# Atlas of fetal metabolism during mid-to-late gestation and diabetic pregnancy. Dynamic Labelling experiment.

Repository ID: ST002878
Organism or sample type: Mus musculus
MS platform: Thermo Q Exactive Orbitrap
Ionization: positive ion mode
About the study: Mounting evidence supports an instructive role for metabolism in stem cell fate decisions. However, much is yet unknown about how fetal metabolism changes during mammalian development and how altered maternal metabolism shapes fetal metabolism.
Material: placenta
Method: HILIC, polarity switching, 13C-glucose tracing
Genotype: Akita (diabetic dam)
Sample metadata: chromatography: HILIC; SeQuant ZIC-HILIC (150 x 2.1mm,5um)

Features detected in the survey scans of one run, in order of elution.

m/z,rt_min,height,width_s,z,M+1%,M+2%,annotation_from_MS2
283.0178,9.21,9.4e4,17,1,12,-,
508.0010,9.27,5.3e5,17,1,12,4,
309.1643,9.33,1.6e5,14,1,15,-,
79.0216,9.33,1.0e5,49,-,-,-,
529.9827,9.33,1.0e5,17,1,16,-,
337.1703,9.39,2.2e5,14,1,18,7,
689.2080,9.50,1.6e5,24,1,26,8,
261.0360,9.50,1.5e5,17,1,7,-,
684.2527,9.50,1.1e5,24,1,30,9,
709.9318,9.56,1.2e5,17,-,-,-,
710.0748,9.56,1.1e5,17,-,-,-,
128.9533,9.62,1.8e5,52,-,-,-,
184.0728,9.79,2.9e5,20,1,6,-,C5H15NO4P [M]+
205.1542,9.79,1.1e5,17,1,8,-,
212.0944,9.85,1.0e7,20,1,7,4,C7H18NO4S+
613.1571,9.85,4.4e6,13,1,26,10,
307.0822,9.85,1.6e6,13,2,24,-,
242.6411,9.85,6.3e5,13,2,24,-,
171.1123,9.85,6.1e5,30,1,8,2,C8H15N2O2+
635.1387,9.85,5.8e5,17,1,26,11,
162.1120,9.85,3.1e5,44,-,-,-,C7H16NO3+
308.0899,9.85,2.3e5,20,1,10,5,
104.0707,9.85,2.0e5,163,-,-,-,C4H10NO2+
188.1752,9.85,1.3e5,245,-,-,-,
308.0806,9.85,1.1e5,13,-,-,-,
88.0760,9.85,1.1e5,163,-,-,-,C4H10NO+
142.9382,9.90,1.1e5,20,-,-,-,
175.1436,9.96,2.3e5,10,1,16,-,C8H19N2O2+
164.9201,9.96,1.7e5,24,-,-,-,
444.0298,10.31,3.5e5,17,1,10,-,
606.0820,10.31,2.7e5,17,1,24,10,
215.0154,10.59,2.9e5,14,1,22,15,
236.9972,10.59,1.3e5,14,1,21,12,
126.1024,10.76,1.8e5,23,1,6,-,C6H12N3+
109.0761,10.76,1.1e5,23,1,7,-,C6H9N2+
322.9913,10.82,2.4e5,13,1,11,6,C6H13O11P2+
88.0760,10.93,9.7e4,77,-,-,-,C4H10NO+
203.1497,11.04,1.2e6,21,1,9,-,C8H19N4O2+
128.9533,11.16,3.0e5,175,-,-,-,
191.1384,11.33,2.2e5,20,1,9,-,
116.0705,11.38,2.8e5,20,1,6,2,
133.0968,11.38,2.0e5,20,1,7,-,C5H13N2O2+
162.1120,11.44,3.0e5,171,-,-,-,C7H16NO3+
298.1861,11.49,1.4e5,20,1,14,2,
114.0913,11.72,2.4e5,132,-,-,-,
131.1176,11.72,1.2e5,17,1,9,10,
189.1592,11.77,2.1e6,20,1,10,-,C9H21N2O2+
113.1154,12.22,1.2e5,60,-,-,-,
325.1592,12.22,1.1e5,20,1,14,-,
79.0216,12.22,1.1e5,185,-,-,-,
88.0760,12.22,1.1e5,83,-,-,-,C4H10NO+
189.1341,12.27,1.6e5,20,1,8,-,C7H17N4O2+
161.1280,12.33,1.1e6,20,1,8,-,N-Methyllysine; C7H16N2O2 [M+H]+
118.0862,12.50,3.6e5,109,-,-,-,
84.0811,12.83,2.4e5,10,-,-,-,
114.0913,12.83,1.7e5,23,-,-,-,
112.0870,12.88,1.4e5,26,1,6,-,
147.1124,12.99,7.8e6,19,1,7,1,
130.0860,12.99,5.1e6,19,1,7,-,C6H12NO2+
169.0942,12.99,7.7e5,19,1,6,-,
84.0811,12.99,6.3e5,16,1,6,-,
191.0761,12.99,5.4e5,23,1,6,-,
358.1991,12.99,3.0e5,19,1,14,5,
129.1020,12.99,2.5e5,19,1,2,-,
359.1627,12.99,1.6e5,16,1,10,-,
250.0500,12.99,1.1e5,49,1,8,9,C7H17KNO4S+
113.1154,13.04,1.2e5,26,-,-,-,
114.0913,13.26,1.7e5,20,-,-,-,
104.1071,13.32,5.8e5,10,-,-,-,
104.1070,13.48,5.1e6,10,-,-,-,
114.0912,13.48,1.7e5,23,-,-,-,
88.0760,13.48,1.1e5,23,1,6,-,
175.1184,13.53,1.7e7,27,1,8,1,Arginine; C6H14N4O2 [M+H]+
158.0920,13.53,2.6e5,27,1,7,-,C6H12N3O2+
113.1154,13.53,1.1e5,33,-,-,-,
176.1159,13.59,2.6e5,27,1,14,-,
116.0705,13.59,1.8e5,20,1,6,-,
197.1003,13.59,1.4e5,20,1,9,-,C6H14N4NaO2+
130.0972,13.59,1.4e5,27,1,9,-,
175.1264,13.59,1.0e5,27,-,-,-,
175.1123,13.59,9.6e4,23,-,-,-,
104.1071,13.70,1.8e7,20,1,5,-,
88.0760,13.76,1.1e5,23,-,-,-,
104.1100,13.82,1.0e5,24,-,-,-,
88.0760,14.09,1.1e5,23,-,-,-,
113.1154,14.09,1.0e5,30,-,-,-,
246.1803,14.36,6.7e5,23,1,11,1,C11H24N3O3+
128.9533,14.36,2.7e5,206,-,-,-,
118.0862,14.48,4.3e5,73,-,-,-,
114.0913,14.48,1.8e5,83,-,-,-,
189.1341,14.53,1.8e6,23,1,8,-,Homoarginine; C7H16N4O2 [M+H]+
251.1592,14.53,4.0e5,27,1,17,5,C10H23N2O5+
257.1793,14.53,1.0e5,27,1,5,-,
162.1120,14.75,2.2e5,40,-,-,-,C7H16NO3+
118.0862,15.92,4.2e5,123,-,-,-,C5H12NO2+
160.0753,15.92,3.3e5,64,1,11,-,
114.0913,15.92,1.7e5,87,-,-,-,
143.0392,16.20,1.9e5,136,-,-,-,
88.0760,16.30,1.0e5,37,-,-,-,
114.0913,16.75,1.6e5,46,-,-,-,
